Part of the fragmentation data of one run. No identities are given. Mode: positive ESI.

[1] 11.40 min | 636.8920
             m/z (Th)    relative abundance
             165.0979                    23
             262.1800                    39
             291.1564                   100
             302.0791                    28
             305.2558                    29
             310.3059                    24
             327.9309                    21
             376.9350                    21
             379.3617                    35
             415.0445                    24
             440.9459                    22
             441.2854                    23
             456.9363                    22
             469.3619                    22
             476.2911                    28
             496.4020                    69
             549.8358                    22
             550.1867                    36
             575.4546                    22
             618.4124                    27
             619.3257                    23
             619.6280                    21
             627.2483                    32

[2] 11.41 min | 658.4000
             m/z (Th)    relative abundance
             133.0894                     7
             145.0788                     8
             149.0613                     9
             177.1086                     7
             181.1599                     7
             184.0714                    36
             185.0892                     8
             219.1356                     9
             231.0978                    19
             244.8744                     8
             250.1727                     8
             266.1098                     8
             271.1674                     6
             291.1716                     7
             335.1467                     8
             363.0115                     8
             400.2503                     7
             417.0435                     7
             430.0760                    10
             443.2932                     7
             444.7271                     8
             459.2810                    13
             468.9238                     8
             494.6862                     7
             505.3874                     8
             513.3236                    14
             517.3984                    15
             518.3854                     7
             530.7043                     7
             616.4778                    10
             617.2618                     7
             623.4058                     8
             640.4661                    10
             644.3099                     7
             658.4053                   100

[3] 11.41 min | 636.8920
             m/z (Th)    relative abundance
             155.1037                    32
             170.9736                    33
             218.9581                    32
             223.0355                    42
             255.2130                    40
             261.1339                    37
             281.1488                    33
             291.0095                    35
             317.7300                    38
             323.3006                    37
             327.1027                    30
             355.2745                    30
             391.1926                    35
             393.0796                    47
             403.2047                    43
             405.1986                    38
             435.2366                    65
             445.6853                    42
             495.3918                    32
             495.4145                    32
             496.4080                   100
             497.4192                    52
             522.0958                    50
             573.8000                    47
             576.4111                    43
             578.2598                    65
             578.4858                    38
             593.4077                    32
             613.5009                    68
             619.3798                    37
             619.5549                    45

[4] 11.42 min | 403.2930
             m/z (Th)    relative abundance
              93.0654                    18
              95.0891                    26
             109.1053                    28
             126.0579                    27
             137.0443                    40
             159.1176                    21
             170.1587                    34
             197.0932                    34
             209.1329                    26
             233.0747                    20
             237.1037                    18
             242.0778                    20
             246.1183                    21
             258.0906                    22
             282.2006                    74
             304.1966                    29
             317.1423                    21
             329.3059                    24
             344.0879                    23
             358.2848                    23
             358.3138                    53
             359.2291                    30
             359.2451                    76
             361.1660                    21
             362.2458                   100
             363.1700                    21
             363.2162                    18
             363.2376                    52
             367.2877                    26
             369.3518                    23
             385.3241                    18
             396.6653                    34

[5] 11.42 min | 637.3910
             m/z (Th)    relative abundance
              91.0526                     5
             139.1122                     8
             140.0636                     6
             213.1122                     6
             227.0914                     6
             261.1752                     5
             281.1403                     7
             293.0818                     6
             299.1714                     7
             300.9312                     6
             305.1176                     5
             333.2951                    13
             345.1798                     7
             360.2142                     9
             378.2475                     7
             418.2288                     7
             435.3871                     8
             455.3410                     6
             464.3629                     6
             469.3712                     7
             483.4551                     9
             495.4061                    10
             496.4024                    21
             538.2717                     6
             565.7445                    22
             567.3867                     6
             591.4222                     6
             593.1493                     6
             597.3024                     6
             597.3516                     6
             610.3757                     7
             616.4158                     6
             619.4141                     6
             619.5005                     9
             623.0439                     6
             637.3875                   100

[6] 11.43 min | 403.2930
             m/z (Th)    relative abundance
             109.1036                    18
             115.0590                    18
             149.1460                    19
             155.0290                    25
             160.9846                    26
             179.1087                    17
             185.0756                    16
             204.1169                    20
             219.1067                    33
             223.1447                    16
             245.1669                    16
             265.1151                    23
             287.1921                    17
             303.1313                    24
             322.0895                    16
             329.2504                    18
             345.7000                    19
             362.2413                    46
             362.2625                    23
             363.1769                   100
             363.2236                    18
             363.2538                    17
             368.0537                    37
             386.2719                    18

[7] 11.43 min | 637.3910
             m/z (Th)    relative abundance
              85.0690                     9
             175.1292                     9
             185.1239                    12
             204.1124                     9
             240.1706                    12
             244.9160                     8
             279.1039                    11
             286.1969                    10
             293.1447                    10
             303.2198                     9
             325.2759                    12
             348.1993                    10
             358.1324                    18
             358.9809                     9
             402.2852                     8
             420.2886                    12
             464.3078                    10
             467.2268                    14
             469.3524                     8
             469.4516                     8
             496.4119                    23
             497.4044                     9
             517.2665                     9
             520.1252                     9
             529.2054                    12
             544.8243                     8
             565.3757                    11
             575.4386                    10
             596.1355                    10
             597.2067                    18
             597.3066                     9
             601.1370                     9
             620.4090                     9
             622.7001                    12
             622.7754                    11
             637.3840                   100

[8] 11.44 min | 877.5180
             m/z (Th)    relative abundance
              89.0333                     3
             201.1242                     8
             203.0955                     3
             281.0536                     5
             295.2258                     4
             338.0396                     3
             345.1639                     3
             377.2953                     4
             406.2013                     3
             417.0218                     4
             577.8741                     3
             582.6282                    10
             584.3005                     4
             633.3060                     5
             646.5173                     3
             679.6556                     3
             774.2608                     4
             798.4830                     4
             800.4076                     4
             806.3858                     3
             833.3928                     5
             838.1254                     3
             841.3528                     4
             854.7723                     3
             860.3789                     4
             872.9583                     4
             877.5111                   100

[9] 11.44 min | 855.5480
             m/z (Th)    relative abundance
             253.0314                     2
             256.1282                     2
             394.2367                     2
             399.2796                     2
             400.2942                     2
             439.2630                   100
             439.2781                    64
             440.2589                    12
             440.2765                    17
             441.2883                     3
             443.6510                     2
             494.1479                     2
             495.0990                     2
             497.3672                     2
             524.8038                     2
             536.1772                     2
             548.3433                     3
             556.2061                     2
             599.5969                     2
             641.9932                     2
             667.9207                     2
             698.3988                     2
             739.2193                     2
             773.8126                     2
             788.6121                     2
             807.5568                     2
             819.9744                     2
             845.9841                     2

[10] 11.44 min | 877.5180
             m/z (Th)    relative abundance
             100.1166                     8
             265.1952                     5
             381.3183                     7
             389.0919                     5
             415.2927                    11
             422.3135                     5
             423.2937                     5
             452.3597                     6
             500.0859                     7
             518.2386                     6
             634.9905                     7
             657.2962                     6
             660.2078                     5
             750.4547                     6
             766.7134                    11
             787.8947                     7
             808.8402                     5
             830.5693                     5
             843.4492                     8
             850.3503                     6
             859.5645                     6
             877.5208                   100

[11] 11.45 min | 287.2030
             m/z (Th)    relative abundance
              67.0554                    14
              83.0868                    29
             107.0814                    25
             107.0894                    50
             109.1023                    24
             121.0271                    24
             121.0656                    48
             121.1040                    48
             123.0718                    22
             123.1181                    26
             131.0839                    17
             131.0898                    35
             133.1050                    15
             145.1043                    20
             157.0978                    42
             177.1554                    44
             177.1653                    77
             185.1314                    27
             189.1565                    25
             189.1673                   100
             200.1638                    23
             203.1841                    51
             213.1680                    27
             231.0760                    18
             231.1372                    15
             244.1719                    23
             245.1195                    53
             246.1432                    21
             255.0700                    20
             259.1332                    51
             259.2396                    40
             259.2526                    31
             269.2322                    20
             271.1246                    18
             272.1349                    22
             273.1529                    75

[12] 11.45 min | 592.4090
             m/z (Th)    relative abundance
              81.0685                     3
              85.0274                     3
              89.0619                     3
             105.0707                     3
             181.0839                     3
             222.1634                     5
             271.0504                     3
             274.9813                     4
             282.2140                     3
             294.2299                     3
             325.2802                     4
             357.2819                     3
             392.2293                     3
             411.3560                    37
             411.3850                     5
             412.3323                     3
             412.3605                   100
             412.3788                    66
             413.3705                     9
             429.3664                     3
             430.3636                     5
             430.3829                    17
             435.7381                     3
             440.2737                     3
             449.2877                     3
             475.3085                     5
             494.2321                     3
             496.0129                     5
             506.7336                     3
             509.3147                     3
             532.4240                     4
             534.2739                     3
             550.8485                     3
             561.3826                     5
             572.6916                     3
             592.4098                    22

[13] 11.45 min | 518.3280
             m/z (Th)    relative abundance
              67.0606                    94
              96.9291                   100
             123.0808                    57
             124.0394                    34
             156.9361                    38
             177.0858                    37
             183.1652                    46
             188.9590                    40
             198.0160                    54
             231.1707                    72
             235.0925                    38
             237.1037                    37
             238.9787                    28
             242.1211                    40
             263.1009                    28
             266.1790                    37
             305.0147                    43
             308.1692                    45
             319.2241                    71
             328.6913                    43
             337.1292                    31
             368.8033                    86
             371.2208                    29
             379.3088                    32
             411.3389                    32
             415.3229                    31
             431.3949                    65
             431.4058                    28
             434.2449                    32
             437.2843                    29
             457.3986                    38
             477.2942                    37
             477.4013                    31
             479.3164                    31
             483.3843                    32
             500.3724                    29

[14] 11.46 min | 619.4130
             m/z (Th)    relative abundance
             158.1007                    40
             184.0686                    42
             215.1781                    50
             227.2148                    38
             263.2455                    50
             267.0550                    42
             273.1433                    52
             275.2029                    82
             295.1841                    62
             301.0766                    56
             306.2128                    40
             310.1717                    38
             342.2673                    38
             345.2090                    40
             351.1844                    42
             358.2867                    62
             363.8899                    58
             381.2471                    82
             385.2478                    58
             407.2412                    66
             441.7097                    42
             450.2628                    40
             460.7971                    62
             461.3952                    64
             479.2340                    88
             493.1858                    50
             504.3135                    52
             521.2870                    66
             532.3414                    44
             534.3857                   100
             558.5368                    40
             561.1792                    42
             564.3792                    52
             574.4505                    40
             601.4155                    72
             613.9780                    42

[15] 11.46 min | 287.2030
             m/z (Th)    relative abundance
              87.0444                    33
              93.0671                    19
              95.0882                    24
             106.0814                    17
             107.0437                    18
             107.0855                    59
             121.0984                    52
             129.0770                    21
             133.1031                    37
             135.0463                    18
             137.1347                    21
             143.0857                    20
             161.0952                    28
             164.9336                    25
             177.1633                    85
             184.1317                    59
             189.0895                    20
             189.1645                    51
             192.0893                    18
             199.1530                    20
             201.1700                    20
             202.1718                    29
             203.1799                    39
             217.2066                    20
             244.1121                    18
             244.1266                    19
             245.1169                    28
             258.1364                    48
             259.2382                    49
             259.2485                    33
             260.2443                    38
             269.2260                    48
             272.1479                    80
             273.1157                    22
             273.1484                   100
             273.1647                    81

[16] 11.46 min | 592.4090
             m/z (Th)    relative abundance
              89.0547                     3
             109.0971                     4
             110.1104                     5
             127.0541                     4
             149.1405                     5
             263.1452                     4
             267.2713                     3
             276.0992                     4
             306.2140                     3
             307.1200                     4
             346.2914                     4
             356.9984                     4
             395.2196                     4
             401.3367                     3
             411.3611                    37
             411.3739                    10
             412.3658                   100
             412.3922                    10
             413.3682                    17
             429.3778                     4
             430.3756                     6
             430.3876                     4
             432.9920                     4
             447.2769                     4
             460.3575                     3
             467.2476                     3
             487.3777                     4
             501.4147                     5
             504.6115                     3
             504.8213                     4
             546.3548                     4
             549.3417                     4
             556.3507                     3
             558.2418                     3
             574.4790                     3
             592.4120                     9

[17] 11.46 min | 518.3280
             m/z (Th)    relative abundance
             101.0577                    28
             105.0704                    28
             123.0428                    36
             135.1213                    39
             177.0950                    33
             181.1220                    28
             209.0799                    33
             234.0602                    39
             236.1051                    26
             271.7811                    26
             302.1107                    31
             326.2282                    28
             328.2520                    36
             339.2960                    43
             339.3059                    25
             351.2165                    33
             357.2426                    26
             362.1008                    29
             364.8976                    26
             404.3831                    64
             405.1918                    31
             409.8983                    28
             412.2399                    32
             415.2697                    26
             451.2554                    32
             460.2936                    26
             471.3820                    26
             471.3941                    47
             477.3310                    35
             479.3116                   100
             501.3620                    26

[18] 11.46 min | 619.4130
             m/z (Th)    relative abundance
             153.0543                    37
             207.1010                    32
             243.0806                    32
             285.2148                    40
             292.0716                    37
             301.0829                    58
             349.7300                   100
             387.2906                    39
             389.2029                    32
             415.1657                    33
             427.1851                    46
             435.7300                    47
             440.3434                    37
             456.5370                    98
             457.3167                    37
             465.3843                    42
             466.7595                    39
             471.2990                    32
             474.9980                    35
             477.2489                    32
             510.4099                    35
             536.9525                    32
             543.8254                    53
             546.7323                    42
             573.2797                    46
             576.5596                    68
             579.2770                    32
             601.4190                    37
             602.3435                    63

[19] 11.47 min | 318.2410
             m/z (Th)    relative abundance
              91.0520                    37
              93.0701                    34
              95.0850                    61
             102.9523                    40
             107.0815                    35
             108.0526                    39
             112.0815                    39
             119.0845                    42
             129.0828                    39
             135.0808                    39
             142.9890                    85
             160.9962                    55
             161.1349                    34
             164.1517                    48
             176.0975                    42
             177.1665                    85
             180.0977                    47
             187.0115                    34
             189.0784                    34
             190.0748                    35
             193.1615                    65
             201.1279                    65
             205.0882                    42
             217.1047                    39
             230.1648                    76
             240.0794                    35
             241.1902                    39
             241.2704                    53
             245.2194                    34
             258.1302                    37
             262.1079                    35
             275.1762                    40
             276.1889                   100
             278.2538                    44
             279.1028                    69
             316.2576                    37

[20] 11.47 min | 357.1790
             m/z (Th)    relative abundance
              86.0605                    44
              97.1031                    46
             132.0845                    46
             132.0913                    40
             136.1124                    52
             146.1010                    43
             151.1080                    67
             157.1144                    70
             161.0507                    70
             166.8791                    54
             177.0878                    56
             182.1224                    43
             185.0367                    67
             185.1400                    78
             187.0675                    35
             189.0803                    75
             201.1245                    39
             203.0883                    52
             217.1241                    87
             229.0479                    67
             233.0394                    39
             251.8728                    52
             255.1201                   100
             268.0049                    37
             269.9938                    85
             271.2451                    61
             286.1300                    39
             296.1264                    39
             301.1192                    89
             301.1915                    37
             315.2878                    46
             316.2688                    81
             317.2126                    46
             326.1864                    67
             339.1903                    41
             341.2226                    37

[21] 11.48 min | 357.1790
             m/z (Th)    relative abundance
              73.0461                    33
              81.0669                    30
              97.1035                    30
             107.0818                    40
             109.0630                    36
             121.1039                   100
             124.0388                    45
             130.0532                    37
             137.1275                    34
             140.0314                    31
             149.1170                    27
             161.0899                    28
             163.1512                    33
             165.0277                    45
             167.8937                    30
             173.1327                    28
             186.1349                    27
             189.1275                    33
             191.0918                    45
             197.1228                    34
             213.0665                    42
             214.1667                    30
             219.1334                    36
             220.9274                    28
             240.0336                    42
             242.1680                    33
             246.1761                    34
             254.1088                    36
             256.8704                    28
             281.0809                    39
             281.1258                    30
             282.1437                    36
             301.1792                    40
             316.2694                    31
             332.2623                    40
             333.9557                    31

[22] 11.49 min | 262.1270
             m/z (Th)    relative abundance
              80.9496                    22
              81.0717                    21
              99.0579                    13
             107.0514                    19
             119.0816                    15
             119.0881                    18
             147.1114                    22
             179.8735                    14
             183.0623                    14
             192.0851                    24
             193.0897                    23
             206.0864                    17
             206.0963                    19
             207.1049                    13
             208.1019                    20
             208.1122                    14
             219.1091                    37
             220.1040                    14
             246.1212                    39
             246.1305                    13
             247.0436                    19
             247.1382                   100
             248.1511                    32
             260.1452                    14

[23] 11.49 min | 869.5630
             m/z (Th)    relative abundance
             405.3071                    43
             460.3014                    67
             587.2826                   100
             630.3234                    50
             645.3866                    52
             681.9390                    39
             701.3540                    41
             801.9428                    39
             809.5601                    41
             811.2155                    43
             824.3655                    39
             833.3622                    63
             852.9572                    46
             853.8978                    46

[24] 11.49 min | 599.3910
             m/z (Th)    relative abundance
              89.0637                   100
             101.0621                    26
             133.0811                    42
             135.1129                    29
             161.0665                    33
             221.1362                    26
             226.8623                    26
             229.0533                    55
             231.2252                    59
             247.0962                    38
             250.1340                    26
             271.1450                    33
             277.2194                    39
             281.8511                    26
             293.0826                    29
             301.0246                    43
             301.2157                    52
             378.4104                    33
             392.7481                    28
             415.2490                    28
             435.9737                    30
             436.2726                    26
             473.2229                    29
             497.2587                    29
             517.9339                    28
             558.9510                    48
             559.2211                    64
             559.3478                    35
             563.3220                    28
             564.5996                    28
             565.7769                    33
             579.3669                    28
             579.4194                    29
             580.0781                    39
             590.8087                    58
             591.8730                    29

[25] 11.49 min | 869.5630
             m/z (Th)    relative abundance
             142.1595                     3
             283.1178                     7
             321.0517                     3
             329.1402                     5
             337.2263                     4
             414.2312                     6
             426.7831                    10
             437.2710                     6
             448.8232                     3
             467.1107                     4
             470.7879                     4
             639.3077                     4
             711.3284                     3
             769.4989                     4
             774.4640                     6
             784.4943                     3
             809.5510                     3
             811.4332                     6
             822.8817                     4
             823.8096                     3
             824.2595                     6
             828.6671                     3
             869.5665                   100

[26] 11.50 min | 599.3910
             m/z (Th)    relative abundance
              89.0628                    98
             137.0793                    51
             150.0645                    38
             179.1157                    67
             203.1635                    48
             215.1411                   100
             225.0591                    43
             301.1733                    41
             307.0314                    66
             311.0894                    39
             328.9613                    36
             353.3279                    49
             364.3766                    56
             372.7946                    80
             377.1636                    39
             391.0363                    54
             399.1579                    36
             411.4978                    46
             428.2873                    89
             438.2457                    39
             453.4056                    46
             461.1811                    34
             477.2803                    38
             478.3595                    34
             486.3044                    36
             499.3084                    44
             500.3514                    34
             509.3579                    39
             510.2380                    38
             517.2993                    48
             539.4050                    41
             540.2903                    43
             586.8230                    44
             587.6921                    41
             593.8110                    93
             597.1565                    38

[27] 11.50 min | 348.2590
             m/z (Th)    relative abundance
              55.0543                     6
              89.0606                     7
              90.0855                    17
              90.0935                   100
              91.0603                    13
              97.1006                    10
              97.1118                    14
             105.0782                    11
             111.1176                     6
             117.0713                    10
             117.0776                    16
             119.0926                     7
             132.0910                     7
             134.1053                     7
             135.8719                     8
             137.1314                    21
             137.1490                     8
             145.1092                    12
             158.1048                    10
             162.0552                     9
             163.0523                    11
             197.1084                    18
             199.0644                     9
             203.1877                     6
             217.1002                     7
             221.0467                    11
             221.1590                     7
             241.1963                    15
             257.2232                     7
             267.1445                    14
             283.2499                    10
             305.1988                     8
             307.2165                    15
             308.2947                    11
             321.3009                     6
             332.1622                    10

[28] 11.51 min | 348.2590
             m/z (Th)    relative abundance
              69.0691                     3
              90.0928                   100
              91.0934                     9
              95.0853                     4
              96.0878                     4
              96.0940                     6
              97.0947                     4
             109.1014                    11
             111.1149                     5
             117.0596                     5
             117.0696                    19
             123.0158                     5
             123.1192                     3
             129.0789                    11
             131.0895                     5
             135.9322                     3
             137.1318                    30
             137.1420                     8
             138.1365                     3
             143.0845                    14
             157.1008                    11
             161.0358                     6
             163.0645                    11
             171.1210                     5
             175.1089                     3
             190.0732                     4
             190.0836                     5
             203.1823                     5
             204.1061                     4
             219.1834                     5
             242.2085                     3
             247.1582                     4
             292.0875                     6
             293.1715                     4
             308.2995                    14
             320.9492                     4

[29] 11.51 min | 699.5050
             m/z (Th)    relative abundance
              89.0218                     8
              89.0550                     8
              89.0681                    11
             117.0830                     8
             117.0996                    16
             128.1543                    25
             133.0873                   100
             148.9213                     8
             154.1269                    13
             177.1223                    29
             241.2512                    15
             250.1436                    14
             265.1737                     9
             284.1740                     9
             289.1309                     8
             325.9037                     8
             327.2108                     8
             349.1214                     8
             415.2764                    17
             420.2587                     9
             428.0680                    10
             461.3879                    12
             497.1878                     9
             517.3697                    10
             597.3245                    11
             609.3035                     9
             633.4543                     8
             639.4588                    26
             641.3623                     9
             641.3866                     9
             655.4902                    18
             657.9138                     9
             664.9500                    40
             682.4536                    10
             682.9928                    11
             687.1422                    10

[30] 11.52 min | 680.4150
             m/z (Th)    relative abundance
             124.9962                     3
             157.1003                     4
             184.0727                     4
             185.0820                     4
             263.8737                     3
             311.1939                     5
             349.2617                     5
             362.2525                     3
             372.1945                     5
             378.8641                     4
             383.2034                     4
             397.1340                     4
             403.3186                     3
             439.3408                     4
             471.3110                     5
             482.0180                     4
             498.9255                     4
             527.8926                     4
             536.2162                     3
             536.8339                     4
             551.3038                     5
             554.8608                     4
             583.3449                     3
             638.3463                     7
             639.4234                     7
             640.2192                     4
             659.6283                     5
             669.0607                     6
             678.4529                     5
             680.4238                   100

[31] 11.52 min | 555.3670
             m/z (Th)    relative abundance
              80.9510                    52
              89.0619                    39
             147.1223                    70
             227.1085                    75
             246.1168                    36
             255.2346                    37
             276.9953                    36
             279.1082                    73
             279.7666                    32
             295.1817                    39
             301.3657                    59
             308.1954                    37
             310.2859                    32
             316.8017                    54
             317.2958                    43
             323.1285                    34
             368.1467                    66
             371.2278                    87
             375.1261                    50
             401.2340                    37
             426.2653                    34
             430.3452                    52
             444.2173                    52
             453.1548                    39
             472.9488                    45
             473.4503                    70
             510.2751                    41
             512.3984                    34
             515.2361                    61
             525.3519                   100
             525.8289                    55
             525.8594                    37
             526.3484                    43
             534.5107                    37
             538.3620                    45
             539.3525                    37

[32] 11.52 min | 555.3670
             m/z (Th)    relative abundance
              89.0596                    48
             124.0498                    48
             133.0895                    45
             135.1198                    67
             154.0063                    67
             207.0386                    48
             231.0856                    48
             237.1678                    50
             250.1433                   100
             261.1037                    83
             273.1561                    79
             303.2323                    55
             315.2840                    55
             350.2144                    48
             357.2195                    83
             359.2789                    48
             371.3316                    45
             373.0642                    50
             438.9699                    67
             441.3433                    60
             445.2956                    83
             457.2634                    57
             463.5192                    48
             467.8129                    45
             475.2859                    69
             512.4185                    50
             514.1404                    48
             515.2971                    48
             519.3541                    60
             525.3521                    48
             525.8608                    45
             533.3441                    71
             538.0969                    45
             543.3303                    48

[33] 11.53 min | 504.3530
             m/z (Th)    relative abundance
              84.0487                    37
              93.0707                    29
             112.1084                    30
             115.0751                    32
             132.0374                    54
             136.9659                    38
             176.1369                    49
             184.1023                    35
             222.0743                    29
             243.2165                    46
             261.0107                    38
             283.0660                    29
             296.1687                    30
             335.2200                    32
             372.0178                    33
             400.9869                    43
             416.3615                    37
             426.3695                    38
             429.3331                    30
             431.0353                    71
             432.1537                    52
             445.1374                    41
             459.3111                    33
             462.3374                    30
             464.2066                    32
             478.3193                    29
             487.3829                    30
             487.4309                    29
             504.3472                   100

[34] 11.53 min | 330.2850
             m/z (Th)    relative abundance
              72.0380                     2
             107.0807                     3
             123.1137                     3
             146.1041                     2
             150.1225                     2
             155.0164                     2
             162.0886                     2
             163.1008                     2
             170.1129                     2
             186.0885                     2
             190.1798                     2
             203.0874                     2
             207.0686                     2
             216.1927                     3
             217.0836                     1
             219.1489                     2
             230.1908                     1
             232.1995                     2
             232.2126                     4
             233.0848                     2
             235.1413                     2
             242.1591                     2
             245.2172                     2
             251.1417                     2
             253.1371                     4
             258.1335                     2
             258.1909                     2
             258.2305                     2
             259.0601                     2
             260.1081                     2
             291.0747                     2
             292.2130                     5
             302.2776                     2
             313.1885                     2
             313.2734                     2
             330.2815                   100

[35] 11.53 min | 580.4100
             m/z (Th)    relative abundance
              55.0535                    29
             108.9685                    32
             113.0710                    84
             115.0769                    40
             144.9809                    51
             191.1745                    26
             225.0786                    43
             239.1819                    41
             246.8464                    26
             273.1523                    28
             283.2593                    29
             285.1064                    31
             298.3481                    37
             314.3381                    49
             318.2737                    28
             329.8285                    29
             335.1956                    28
             371.2303                    26
             407.2978                    26
             429.1764                    28
             443.1839                    37
             463.3349                    26
             473.2532                    29
             481.2610                    37
             483.3707                    28
             493.3399                    32
             513.3206                    40
             525.1682                    38
             530.8068                    26
             539.2760                    35
             545.3018                   100

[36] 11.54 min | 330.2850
             m/z (Th)    relative abundance
              62.9797                    42
              81.0690                    46
              83.0855                    44
             110.9762                    65
             123.1165                    50
             131.0744                    40
             136.1224                    90
             139.1103                    52
             149.0717                    42
             161.0439                   100
             162.0469                    40
             165.1650                    50
             175.0654                    62
             177.0773                    40
             179.1045                    83
             186.1228                    40
             188.1096                    50
             203.1073                    40
             204.1404                    46
             205.0757                    58
             216.0975                    40
             216.1727                    52
             220.1702                    42
             222.1394                    71
             224.7728                    40
             249.1981                    50
             257.1366                    46
             260.2014                    42
             265.8692                    58
             271.1430                    44
             283.0280                    42
             288.1942                    62
             289.2677                    50
             313.1885                    50
             322.0604                    50
             324.2069                    40

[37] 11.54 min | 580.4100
             m/z (Th)    relative abundance
              60.0642                    38
              93.0734                    26
             141.1603                    36
             182.0533                    36
             210.1152                    43
             223.1270                    35
             237.2209                    29
             253.0872                    54
             254.9492                    28
             283.2758                    74
             285.7160                    26
             286.0970                    68
             290.0685                    41
             291.2354                    33
             295.1398                    29
             301.0797                    36
             302.0776                    52
             311.0378                    29
             364.2355                    29
             364.7766                    28
             367.1357                    36
             385.1718                    48
             397.2171                    39
             435.2313                    35
             459.2497                    30
             484.4884                    32
             517.3221                   100
             525.1851                    93
             525.4304                    29
             540.2422                    29
             544.4075                    33
             558.3565                    62
             563.2517                    35
             563.3853                    28

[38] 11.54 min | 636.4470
             m/z (Th)    relative abundance
             131.0365                    17
             144.0502                    42
             187.0731                    16
             269.0648                    18
             275.1975                    15
             307.1780                    25
             309.2669                    20
             352.1474                    32
             395.1705                    17
             403.2534                    17
             406.3054                    21
             464.2549                    26
             467.2670                    26
             490.5387                    33
             493.2074                    26
             505.2586                    19
             531.3530                    17
             571.1965                    29
             577.4730                    16
             579.2443                    16
             581.2280                   100
             581.2510                    82
             581.3187                    18
             594.9487                    17
             595.3690                    68
             601.0459                    21
             604.9149                    15
             608.4034                    49
             619.2937                    15
             627.4270                    20

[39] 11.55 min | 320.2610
             m/z (Th)    relative abundance
              81.0661                    32
              98.0609                    26
             105.0678                    45
             119.0907                    26
             120.0809                    33
             121.1009                    67
             126.0918                    34
             133.1002                    29
             134.0720                    32
             145.1015                    74
             158.1105                    28
             161.0397                    28
             161.1044                   100
             161.1230                    43
             163.0576                    61
             175.1447                    33
             177.0806                    46
             180.1030                    33
             180.1313                    39
             184.0744                    55
             195.1205                    33
             236.1458                    42
             236.2042                    37
             237.1248                    45
             244.0608                    34
             247.1497                    67
             253.1040                    29
             262.1490                    32
             262.1583                    34
             264.2320                    54
             274.9635                    39
             277.1832                    36
             278.1403                    29
             290.1888                    49
             292.3043                    66
             302.1907                    28

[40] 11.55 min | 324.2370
             m/z (Th)    relative abundance
              71.0524                     6
              85.0125                     8
              95.0836                     6
              95.0980                    24
             117.0683                     9
             121.0655                     7
             148.0703                     6
             151.1492                     7
             171.1142                     8
             173.1000                     7
             200.2030                     8
             208.1246                     9
             215.8964                     9
             219.2150                     8
             223.1202                     8
             225.0803                    11
             233.1309                    12
             240.0965                     7
             250.1588                    26
             254.1854                     7
             265.2522                     7
             267.1497                     9
             280.1597                     9
             280.2126                    20
             282.2292                    18
             283.2274                    15
             284.1090                    10
             284.2594                     6
             284.2927                   100
             284.3076                    49
             293.1458                    23
             306.2215                    25
             306.2396                    11
             307.2205                     9
             308.2505                    10
             309.2175                    17

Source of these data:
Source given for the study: cover crops
Preparation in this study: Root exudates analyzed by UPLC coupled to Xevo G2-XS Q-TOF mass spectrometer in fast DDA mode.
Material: root exudate
Title: CoverCrop RootExudates LCMS/MS DDA
MassIVE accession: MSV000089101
